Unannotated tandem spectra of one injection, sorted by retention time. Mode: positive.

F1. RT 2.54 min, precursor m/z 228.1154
145.923 [518]
167.069 [562]
186.951 [999]
212.128 [318]

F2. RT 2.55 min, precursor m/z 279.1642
86.095 [999]
87.099 [173]
88.887 [22]
111.044 [60]
114.092 [92]
121.076 [103]
147.056 [85]
158.961 [69]
166.086 [85]
233.135 [102]
235.132 [69]
277.114 [79]

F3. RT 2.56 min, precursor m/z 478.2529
101.108 [718]
115.084 [941]
123.114 [893]
173.093 [689]
175.100 [728]
185.128 [699]
208.109 [718]
258.137 [766]
284.151 [941]
286.155 [709]
286.194 [893]
288.153 [922]
304.687 [980]
321.197 [815]
421.259 [999]
452.242 [912]
472.737 [853]
476.254 [699]

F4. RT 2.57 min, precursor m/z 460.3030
129.100 [22]
133.085 [103]
150.111 [16]
177.109 [55]
188.066 [18]
204.120 [16]
228.122 [17]
269.186 [20]
368.132 [22]
371.218 [21]
414.267 [18]
415.251 [362]
416.243 [26]
433.208 [21]
442.263 [84]
454.271 [22]
456.968 [16]
460.309 [999]

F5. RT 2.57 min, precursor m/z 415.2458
89.058 [169]
120.080 [61]
127.084 [63]
133.084 [999]
134.088 [121]
134.104 [61]
175.096 [91]
177.110 [340]
178.111 [99]
195.121 [84]
201.133 [56]
221.136 [145]
327.209 [77]
362.203 [60]
371.231 [103]
385.102 [58]
397.132 [61]
405.216 [93]

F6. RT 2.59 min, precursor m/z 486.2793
157.058 [257]
159.086 [238]
160.094 [814]
204.120 [515]
248.149 [941]
264.172 [301]
292.173 [999]
293.172 [294]
308.198 [306]
336.198 [589]
353.688 [236]
365.210 [277]
366.948 [349]
380.229 [638]
425.251 [325]
442.260 [879]
470.255 [255]
482.394 [246]

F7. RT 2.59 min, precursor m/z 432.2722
89.058 [68]
133.084 [142]
177.110 [110]
221.137 [30]
228.118 [22]
309.191 [26]
327.196 [29]
415.252 [999]
416.255 [224]
417.262 [22]

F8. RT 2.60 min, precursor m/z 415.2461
89.059 [477]
90.063 [106]
133.083 [999]
134.086 [94]
177.112 [444]
185.166 [56]
195.134 [59]
197.099 [54]
207.121 [58]
221.138 [175]
265.165 [78]
284.182 [50]
302.118 [46]
328.194 [52]
371.221 [159]
372.217 [85]
397.231 [47]
401.872 [57]

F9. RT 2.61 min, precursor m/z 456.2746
206.125 [222]
218.133 [385]
227.110 [339]
228.127 [347]
245.136 [257]
262.160 [741]
263.166 [581]
306.194 [693]
307.163 [242]
321.183 [296]
335.111 [265]
339.160 [270]
350.213 [260]
400.216 [255]
442.265 [999]
442.320 [247]
453.763 [334]
456.277 [624]

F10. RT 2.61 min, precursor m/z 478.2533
86.094 [740]
162.042 [570]
171.117 [910]
173.091 [696]
204.094 [696]
205.089 [725]
228.114 [703]
237.083 [940]
277.119 [873]
279.144 [651]
291.148 [622]
314.194 [777]
315.170 [592]
324.179 [607]
385.159 [584]
432.720 [999]
458.253 [955]
474.029 [829]

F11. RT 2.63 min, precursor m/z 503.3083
204.122 [93]
205.127 [37]
226.102 [41]
248.149 [295]
264.179 [43]
292.174 [169]
293.177 [35]
296.130 [27]
336.198 [258]
337.202 [52]
352.232 [30]
380.220 [78]
458.290 [105]
468.281 [91]
469.286 [27]
486.290 [999]
487.289 [163]
488.295 [48]

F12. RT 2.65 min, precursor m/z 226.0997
129.049 [999]
142.984 [812]

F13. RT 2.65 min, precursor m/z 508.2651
171.095 [89]
177.104 [148]
184.114 [96]
215.139 [90]
226.152 [92]
268.080 [102]
271.123 [97]
278.077 [98]
279.138 [91]
295.115 [91]
302.215 [130]
326.025 [94]
419.164 [186]
472.551 [121]
488.269 [120]
502.278 [90]
506.230 [194]
508.270 [999]

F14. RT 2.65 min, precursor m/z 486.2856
101.068 [433]
133.059 [687]
204.108 [486]
208.111 [486]
229.120 [423]
243.152 [470]
271.085 [423]
275.170 [465]
278.091 [898]
292.173 [507]
336.199 [476]
352.172 [439]
362.187 [534]
429.177 [476]
443.210 [999]
464.419 [544]
468.279 [470]
469.306 [528]

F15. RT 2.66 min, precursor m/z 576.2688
115.090 [396]
143.078 [502]
160.094 [386]
169.092 [381]
173.094 [434]
213.122 [999]
233.089 [348]
247.135 [420]
267.095 [449]
279.164 [362]
332.142 [415]
344.667 [608]
370.167 [357]
422.208 [352]
426.228 [343]
528.210 [405]
568.234 [348]
571.621 [376]

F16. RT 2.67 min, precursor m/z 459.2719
89.058 [69]
103.037 [60]
133.084 [480]
175.096 [104]
177.109 [269]
191.087 [38]
221.135 [149]
223.155 [34]
265.169 [44]
283.171 [50]
371.120 [33]
371.220 [62]
397.197 [34]
415.256 [69]
441.279 [38]
443.256 [48]
457.265 [38]
459.278 [999]

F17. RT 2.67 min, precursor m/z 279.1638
86.096 [206]
103.050 [63]
106.054 [70]
120.078 [546]
132.103 [42]
136.929 [57]
166.086 [148]
167.088 [98]
189.910 [58]
232.105 [66]
234.172 [57]
242.037 [51]
245.145 [54]
250.143 [44]
255.028 [45]
255.112 [60]
262.159 [82]
279.167 [999]

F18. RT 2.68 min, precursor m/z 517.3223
174.112 [288]
218.136 [384]
262.163 [444]
263.163 [79]
306.188 [183]
350.213 [262]
350.292 [71]
394.239 [459]
438.262 [238]
458.289 [64]
460.275 [66]
462.241 [76]
482.296 [250]
499.278 [93]
500.303 [999]
501.310 [152]
502.318 [88]
515.787 [67]

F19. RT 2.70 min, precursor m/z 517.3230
102.052 [62]
120.080 [55]
191.124 [56]
213.157 [58]
218.136 [310]
219.136 [62]
227.077 [60]
262.163 [578]
271.112 [58]
306.187 [331]
308.205 [62]
314.668 [68]
350.217 [344]
394.240 [155]
482.301 [70]
486.555 [80]
500.301 [999]
501.304 [143]

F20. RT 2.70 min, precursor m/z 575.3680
125.058 [46]
160.095 [110]
204.121 [202]
205.128 [89]
233.069 [71]
248.148 [202]
249.148 [53]
292.174 [75]
336.202 [252]
362.218 [46]
380.223 [120]
424.249 [95]
479.244 [47]
502.324 [49]
530.317 [999]
531.315 [356]
532.329 [88]
560.322 [113]

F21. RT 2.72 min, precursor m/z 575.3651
86.094 [71]
160.092 [52]
248.146 [152]
249.152 [102]
264.176 [87]
278.159 [68]
292.171 [135]
293.177 [61]
336.197 [237]
380.231 [88]
424.250 [68]
479.240 [66]
502.320 [64]
530.314 [999]
531.321 [199]
532.324 [114]
560.328 [97]
573.304 [51]

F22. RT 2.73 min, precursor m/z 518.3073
103.035 [327]
120.081 [193]
133.090 [227]
158.082 [171]
169.093 [177]
177.108 [253]
235.124 [259]
241.130 [181]
266.109 [217]
297.163 [169]
401.264 [217]
448.174 [201]
470.295 [452]
473.254 [999]
496.752 [209]
500.317 [299]
515.287 [203]
516.784 [173]

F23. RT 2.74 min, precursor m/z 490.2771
103.036 [113]
117.110 [36]
119.070 [53]
128.038 [34]
133.083 [123]
175.098 [44]
175.117 [39]
177.106 [41]
235.115 [59]
427.258 [39]
452.198 [37]
462.722 [50]
473.258 [719]
474.260 [121]
474.564 [60]
475.267 [50]
476.912 [46]
490.284 [999]

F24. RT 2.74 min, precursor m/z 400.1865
102.052 [254]
147.078 [265]
159.051 [280]
159.091 [491]
203.004 [320]
207.005 [298]
210.111 [999]
213.121 [287]
250.121 [360]
256.139 [353]
276.151 [469]
289.022 [262]
298.129 [341]
336.725 [269]
345.160 [272]
382.149 [265]
385.236 [265]
396.133 [283]

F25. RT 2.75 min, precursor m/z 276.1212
109.098 [172]
164.113 [39]
187.098 [191]
195.080 [217]
276.124 [999]

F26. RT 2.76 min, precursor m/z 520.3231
89.058 [56]
120.075 [26]
133.081 [175]
133.108 [23]
177.109 [96]
178.111 [42]
221.135 [31]
265.159 [43]
288.204 [23]
371.222 [23]
398.250 [36]
417.214 [26]
500.305 [38]
503.302 [607]
504.311 [151]
505.313 [33]
518.312 [48]
520.331 [999]

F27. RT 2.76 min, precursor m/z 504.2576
89.059 [309]
103.040 [227]
133.084 [999]
134.088 [136]
159.095 [105]
177.111 [735]
200.146 [100]
221.143 [180]
265.167 [209]
309.187 [97]
338.213 [105]
371.221 [155]
399.253 [109]
441.222 [116]
459.283 [249]
487.240 [391]
488.244 [114]
502.271 [152]

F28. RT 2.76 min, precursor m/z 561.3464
133.040 [45]
174.112 [214]
217.157 [43]
218.136 [209]
219.139 [55]
262.163 [399]
263.162 [56]
306.189 [178]
350.210 [298]
394.247 [92]
395.243 [55]
438.260 [155]
503.298 [47]
526.318 [66]
543.304 [103]
544.333 [999]
545.333 [232]
559.127 [44]

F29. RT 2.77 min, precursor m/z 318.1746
130.082 [485]
159.090 [366]
160.124 [164]
165.093 [436]
170.060 [201]
171.060 [415]
187.145 [358]
205.096 [579]
212.225 [164]
214.760 [173]
270.132 [267]
271.155 [280]
274.093 [255]
298.129 [419]
301.153 [839]
301.928 [337]
302.156 [436]
318.179 [999]

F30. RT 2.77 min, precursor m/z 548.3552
89.059 [191]
133.083 [261]
166.093 [121]
174.108 [131]
175.097 [124]
185.127 [121]
199.077 [125]
218.135 [226]
307.198 [153]
365.191 [158]
462.168 [168]
503.307 [999]
504.307 [298]
505.308 [145]
530.314 [172]
542.458 [144]
546.327 [130]
546.378 [119]

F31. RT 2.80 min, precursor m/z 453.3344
114.086 [163]
120.079 [170]
189.044 [222]
201.107 [161]
209.165 [320]
226.186 [211]
227.222 [176]
228.118 [168]
228.175 [239]
240.135 [180]
322.240 [260]
371.993 [201]
435.328 [999]
439.932 [201]
447.881 [172]
450.737 [174]
451.205 [234]
451.253 [314]

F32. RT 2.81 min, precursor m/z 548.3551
86.095 [56]
133.084 [75]
136.074 [33]
173.129 [55]
183.111 [60]
185.125 [43]
201.116 [83]
215.142 [39]
243.136 [33]
254.156 [48]
259.089 [51]
299.134 [37]
503.304 [97]
504.307 [44]
530.305 [64]
531.334 [33]
546.631 [364]
548.362 [999]

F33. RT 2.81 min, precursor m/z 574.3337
120.075 [96]
132.079 [109]
185.090 [100]
248.148 [125]
258.108 [113]
292.170 [270]
331.154 [106]
336.200 [357]
357.171 [191]
380.228 [111]
424.254 [311]
493.284 [117]
530.311 [95]
570.460 [95]
572.291 [102]
572.344 [121]
572.474 [115]
574.340 [999]

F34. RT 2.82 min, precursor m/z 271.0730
93.064 [64]
99.043 [67]
156.091 [117]
167.045 [90]
180.114 [117]
195.092 [134]
201.096 [102]
207.068 [88]
213.104 [115]
229.247 [16]
237.109 [18]
255.082 [101]
271.077 [999]

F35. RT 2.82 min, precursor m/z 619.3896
120.082 [211]
292.170 [236]
322.182 [212]
331.952 [132]
336.208 [138]
380.229 [172]
411.232 [119]
455.745 [176]
468.272 [128]
523.271 [188]
540.007 [133]
546.338 [133]
574.343 [999]
575.342 [265]
600.334 [133]
604.340 [130]
612.785 [140]
616.292 [293]

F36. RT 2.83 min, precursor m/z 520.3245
104.042 [216]
133.085 [372]
187.109 [207]
227.092 [203]
270.123 [228]
271.145 [192]
308.169 [365]
383.181 [189]
478.517 [198]
498.486 [381]
501.264 [320]
503.208 [253]
503.309 [853]
504.309 [453]
517.283 [500]
518.032 [225]
518.273 [334]
520.329 [999]

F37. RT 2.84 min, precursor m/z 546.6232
86.095 [310]
147.066 [403]
185.123 [438]
191.097 [303]
201.122 [380]
241.127 [233]
243.131 [250]
255.061 [278]
262.165 [240]
311.164 [240]
313.221 [243]
368.154 [233]
504.693 [235]
531.271 [368]
537.828 [258]
540.948 [398]
543.259 [413]
546.621 [999]

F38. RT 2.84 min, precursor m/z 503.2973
107.057 [783]
132.100 [699]
173.122 [999]
195.111 [607]
200.105 [705]
200.134 [581]
215.132 [744]
293.142 [620]
322.185 [823]
400.764 [771]
404.863 [536]
405.437 [673]
405.702 [646]
415.217 [575]
435.509 [758]
436.185 [810]
466.265 [542]
485.376 [561]

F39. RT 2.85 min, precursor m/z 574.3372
104.040 [659]
120.076 [555]
126.056 [673]
141.055 [645]
147.107 [999]
187.129 [673]
244.081 [624]
260.091 [673]
327.217 [992]
333.697 [715]
349.189 [673]
358.218 [590]
410.216 [715]
416.152 [680]
530.297 [708]
540.291 [659]
571.312 [763]
571.570 [624]

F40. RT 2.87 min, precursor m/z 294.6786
107.067 [310]
124.023 [330]
133.085 [389]
145.052 [210]
156.097 [155]
161.063 [196]
183.170 [58]
218.137 [193]
220.159 [275]
227.107 [292]
233.067 [205]
236.003 [234]
262.167 [327]
263.901 [93]
271.150 [391]
293.137 [999]

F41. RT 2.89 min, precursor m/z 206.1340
102.052 [510]
117.097 [422]
161.096 [330]
170.113 [318]
186.953 [389]
188.033 [201]
188.066 [242]
188.129 [999]
189.126 [314]
190.048 [230]

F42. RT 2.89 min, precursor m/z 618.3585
124.034 [69]
245.934 [72]
248.151 [137]
274.169 [70]
292.171 [285]
294.186 [71]
331.948 [79]
336.197 [335]
382.266 [76]
424.254 [153]
425.266 [135]
461.221 [67]
512.312 [75]
574.352 [76]
575.595 [78]
590.792 [93]
606.608 [75]
618.367 [999]

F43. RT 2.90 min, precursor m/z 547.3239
99.045 [246]
133.087 [386]
160.091 [270]
169.047 [167]
177.110 [441]
194.134 [184]
221.144 [209]
227.129 [208]
241.127 [172]
249.146 [232]
294.191 [217]
310.192 [182]
337.194 [174]
381.161 [196]
403.757 [178]
459.285 [226]
545.333 [174]
547.330 [999]

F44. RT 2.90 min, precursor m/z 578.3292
89.057 [164]
103.041 [337]
103.064 [176]
115.026 [150]
132.072 [153]
133.092 [259]
172.104 [145]
177.110 [399]
229.154 [150]
299.257 [178]
426.169 [148]
480.232 [165]
561.312 [999]
562.310 [369]
571.624 [192]
572.948 [164]
576.053 [157]
576.320 [184]

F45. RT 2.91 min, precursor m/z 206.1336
76.073 [81]
119.088 [73]
163.941 [100]
188.127 [180]
190.046 [77]
206.135 [999]

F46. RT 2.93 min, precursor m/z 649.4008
174.111 [104]
218.140 [111]
262.164 [225]
306.190 [366]
307.191 [113]
350.215 [275]
351.216 [89]
394.244 [317]
395.249 [139]
438.266 [423]
439.270 [87]
482.294 [292]
483.300 [70]
526.318 [95]
527.318 [90]
632.387 [999]
633.382 [189]
634.399 [138]

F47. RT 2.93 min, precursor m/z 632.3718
177.105 [230]
228.132 [175]
262.165 [367]
263.163 [278]
265.135 [167]
267.106 [182]
306.187 [574]
308.205 [237]
336.202 [219]
350.216 [999]
394.245 [604]
395.243 [183]
398.243 [175]
438.269 [621]
482.299 [541]
483.299 [283]
502.746 [182]
542.322 [198]

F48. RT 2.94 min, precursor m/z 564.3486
133.085 [403]
194.092 [231]
243.103 [265]
368.267 [211]
370.100 [239]
381.160 [221]
411.195 [216]
459.279 [275]
472.952 [293]
489.207 [313]
502.245 [213]
502.518 [272]
518.997 [216]
547.337 [308]
560.562 [406]
562.322 [424]
562.525 [275]
564.357 [999]

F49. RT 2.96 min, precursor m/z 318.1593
89.051 [666]
177.102 [627]
178.120 [744]
195.120 [744]
227.125 [656]
232.071 [304]
245.134 [656]
262.165 [999]
263.129 [568]
265.159 [686]
281.145 [313]
283.062 [862]
301.137 [235]
306.191 [411]

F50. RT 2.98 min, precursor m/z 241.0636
95.083 [160]
181.043 [109]
185.149 [167]
202.843 [193]
241.066 [999]

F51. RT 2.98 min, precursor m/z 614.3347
105.067 [142]
118.085 [97]
120.084 [122]
152.033 [104]
159.095 [112]
170.118 [147]
173.125 [113]
206.141 [102]
243.155 [93]
333.161 [112]
380.224 [217]
437.679 [94]
572.337 [119]
593.322 [99]
602.362 [111]
611.290 [137]
612.291 [188]
614.342 [999]

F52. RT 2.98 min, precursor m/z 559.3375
84.042 [348]
116.066 [313]
213.160 [319]
228.130 [465]
242.111 [310]
297.159 [490]
315.162 [376]
382.170 [414]
400.275 [335]
429.889 [357]
511.263 [319]
515.949 [307]
523.109 [373]
531.567 [427]
544.362 [338]
555.499 [588]
557.323 [572]
559.344 [999]

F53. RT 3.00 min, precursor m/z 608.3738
103.027 [290]
130.084 [226]
154.088 [226]
285.141 [285]
309.148 [216]
371.235 [229]
418.682 [221]
427.265 [231]
438.224 [247]
446.142 [285]
509.030 [348]
539.544 [262]
566.432 [579]
572.310 [336]
601.533 [252]
606.003 [254]
606.549 [346]
608.379 [999]

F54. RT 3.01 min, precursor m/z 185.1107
99.059 [193]
126.962 [205]
136.977 [184]
142.956 [180]
144.957 [247]
145.103 [253]
151.113 [153]
158.113 [292]
161.969 [250]
163.116 [617]
163.142 [171]
181.123 [126]
185.113 [999]

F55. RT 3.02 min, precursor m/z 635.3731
89.058 [438]
117.090 [142]
119.088 [133]
133.083 [999]
173.127 [163]
175.095 [130]
177.112 [840]
221.139 [336]
223.155 [161]
265.165 [174]
283.171 [131]
286.130 [164]
309.189 [344]
316.206 [131]
327.195 [155]
352.140 [137]
397.246 [211]
591.365 [122]

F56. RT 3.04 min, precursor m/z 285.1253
85.024 [214]
97.064 [245]
100.088 [298]
141.157 [189]
182.991 [200]
215.110 [291]
226.104 [70]
228.119 [203]
251.129 [999]

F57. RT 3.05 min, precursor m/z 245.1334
125.112 [477]
153.129 [509]
171.091 [199]
189.115 [271]
201.114 [298]
203.104 [529]
209.148 [391]
227.076 [338]
227.119 [854]
227.168 [93]
228.158 [999]

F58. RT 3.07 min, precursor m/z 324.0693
93.034 [115]
103.035 [130]
121.027 [999]
122.031 [228]
123.036 [186]
170.089 [108]
175.031 [103]
177.107 [121]
191.002 [207]
210.010 [137]
228.026 [95]
241.041 [91]
242.037 [98]
257.055 [360]
266.058 [183]
277.141 [91]
302.114 [117]
311.021 [111]

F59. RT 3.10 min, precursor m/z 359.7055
89.058 [999]
90.062 [308]
131.081 [255]
132.098 [293]
133.080 [568]
157.077 [250]
207.102 [280]
216.095 [255]
221.139 [377]
222.140 [446]
232.122 [268]
254.148 [326]
340.212 [293]
351.202 [637]
352.686 [237]
358.155 [285]
358.198 [219]
359.703 [250]

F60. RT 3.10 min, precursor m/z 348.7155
89.057 [999]
124.083 [184]
131.066 [169]
132.068 [175]
133.085 [949]
135.092 [199]
155.097 [344]
163.095 [169]
166.088 [498]
177.112 [894]
221.144 [252]
228.131 [184]
241.062 [165]
265.168 [220]
303.007 [192]
333.293 [184]
340.205 [550]
347.183 [207]

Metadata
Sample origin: Homo sapiens
Mass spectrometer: maXis
Preparation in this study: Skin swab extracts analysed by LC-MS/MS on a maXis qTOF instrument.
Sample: material: skin swab extract
Dataset: skin swabs
MassIVE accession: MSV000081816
